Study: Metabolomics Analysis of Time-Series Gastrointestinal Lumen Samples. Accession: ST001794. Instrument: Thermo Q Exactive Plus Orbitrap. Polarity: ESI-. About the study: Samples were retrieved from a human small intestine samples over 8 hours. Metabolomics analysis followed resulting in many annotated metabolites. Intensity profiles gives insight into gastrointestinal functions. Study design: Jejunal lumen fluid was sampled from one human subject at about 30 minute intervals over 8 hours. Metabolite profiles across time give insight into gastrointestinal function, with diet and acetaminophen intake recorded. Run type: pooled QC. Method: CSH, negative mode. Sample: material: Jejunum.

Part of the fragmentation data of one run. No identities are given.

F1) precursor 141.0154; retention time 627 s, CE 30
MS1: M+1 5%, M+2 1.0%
76.9809 98.0
77.1897 100.0
103.7586 97.8

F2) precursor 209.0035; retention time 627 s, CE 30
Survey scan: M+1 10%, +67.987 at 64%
72.9738 2.0
76.9684 2.9
84.9889 2.6
108.9479 2.1
126.9997 100.0
141.0152 18.7
166.9821 4.8
171.1952 2.5
191.0547 3.9

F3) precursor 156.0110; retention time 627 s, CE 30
78.9718 3.5
79.9796 1.9
92.0490 49.4
114.0909 1.2
156.0110 100.0

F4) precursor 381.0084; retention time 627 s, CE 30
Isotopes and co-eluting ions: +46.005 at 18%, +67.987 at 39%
174.9913 13.7
201.1846 4.2
217.0019 100.0
217.0269 2.9
217.0390 8.1

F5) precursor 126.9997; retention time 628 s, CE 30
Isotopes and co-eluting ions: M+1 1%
83.5876 100.0

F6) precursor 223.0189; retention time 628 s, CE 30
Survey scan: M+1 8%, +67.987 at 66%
99.0046 5.3
141.0154 100.0
141.0515 2.9

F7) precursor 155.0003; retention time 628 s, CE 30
70.0527 5.7
72.9916 100.0
73.0278 23.5
78.0472 4.5
82.0288 5.7
138.0223 5.7

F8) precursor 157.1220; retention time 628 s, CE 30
75.0072 31.0
89.0230 10.5
93.0522 9.2
98.9377 21.3
113.0956 7.0
113.9247 86.4
114.9324 2.6
157.1219 100.0

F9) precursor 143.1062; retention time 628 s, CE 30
120.5690 12.0
127.4055 13.2
143.1061 100.0

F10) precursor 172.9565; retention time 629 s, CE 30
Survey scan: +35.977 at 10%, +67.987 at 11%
154.9459 100.0
172.9565 20.3

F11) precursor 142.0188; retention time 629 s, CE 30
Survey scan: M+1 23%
115.8427 100.0

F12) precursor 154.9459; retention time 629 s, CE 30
72.9915 19.6
73.0277 1.9
154.9460 100.0

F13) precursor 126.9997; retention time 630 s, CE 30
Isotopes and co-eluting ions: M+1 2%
82.6557 91.2
93.6565 100.0
96.9825 98.7

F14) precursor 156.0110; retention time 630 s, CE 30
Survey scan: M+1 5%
78.9718 3.3
79.9796 3.9
88.0022 1.1
92.0490 43.8
108.1281 0.9
109.9467 1.1
156.0110 100.0

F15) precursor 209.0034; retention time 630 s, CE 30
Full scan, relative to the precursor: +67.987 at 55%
76.9687 2.5
84.9890 3.0
126.9997 100.0
127.0358 3.8
141.0155 18.3
166.9822 2.3
191.0555 4.7

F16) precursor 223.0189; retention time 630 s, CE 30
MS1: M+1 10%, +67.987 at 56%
99.0047 3.7
141.0154 100.0
141.0512 3.5

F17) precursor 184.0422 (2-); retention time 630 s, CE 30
72.7434 0.6
75.9608 0.6
76.9684 5.1
78.9840 0.6
94.9787 3.1
126.8010 0.6
166.0314 12.5
166.0855 0.8
168.2184 0.7
182.0261 0.7
184.0422 100.0
196.7522 0.8
201.1700 0.8
244.4266 0.7
304.9010 0.6

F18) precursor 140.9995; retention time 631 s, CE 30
75.1155 80.5
75.7926 93.9
76.5918 87.0
79.8378 78.6
87.4147 82.6
96.0635 82.1
96.1859 90.1
111.3354 100.0

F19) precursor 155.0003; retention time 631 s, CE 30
72.9915 100.0
73.0277 9.3
94.9786 7.4
104.9354 4.9
111.0787 5.4

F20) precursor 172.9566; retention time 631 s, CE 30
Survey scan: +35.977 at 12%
154.9459 100.0
172.9566 20.6

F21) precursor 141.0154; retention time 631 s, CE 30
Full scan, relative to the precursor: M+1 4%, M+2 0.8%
73.8353 100.0
96.8272 90.6

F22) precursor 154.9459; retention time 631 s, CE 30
72.9916 20.6
73.0280 1.6
154.9459 100.0

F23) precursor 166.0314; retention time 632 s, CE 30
75.9611 76.5
124.0842 64.8
163.1860 84.3
166.0313 100.0

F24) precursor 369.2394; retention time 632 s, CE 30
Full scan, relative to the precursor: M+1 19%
72.9686 49.6
94.9926 45.4
103.0833 46.5
153.1111 51.1
197.2486 95.9
304.2133 100.0

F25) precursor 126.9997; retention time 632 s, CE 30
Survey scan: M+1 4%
77.2054 90.9
86.3244 98.9
86.7685 100.0
99.0056 90.5

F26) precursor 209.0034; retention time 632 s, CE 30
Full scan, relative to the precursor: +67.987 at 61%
76.9686 4.6
84.9891 4.8
95.1018 2.3
99.0051 2.4
102.9552 3.1
126.9997 100.0
127.0365 2.8
141.0154 28.3
191.0551 4.3
201.1800 2.2

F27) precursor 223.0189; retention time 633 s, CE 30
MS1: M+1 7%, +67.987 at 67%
99.0047 4.9
141.0154 100.0
141.0519 3.0

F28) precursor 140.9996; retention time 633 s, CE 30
82.3732 90.8
102.3115 93.4
127.6005 100.0

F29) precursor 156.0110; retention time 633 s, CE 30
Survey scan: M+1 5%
78.9716 1.4
79.9797 3.1
88.0022 2.0
92.0490 47.6
100.8713 1.0
156.0110 100.0

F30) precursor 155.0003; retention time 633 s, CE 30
72.9916 100.0
73.0278 10.8
87.9974 7.3
95.0487 6.0
113.0594 6.8
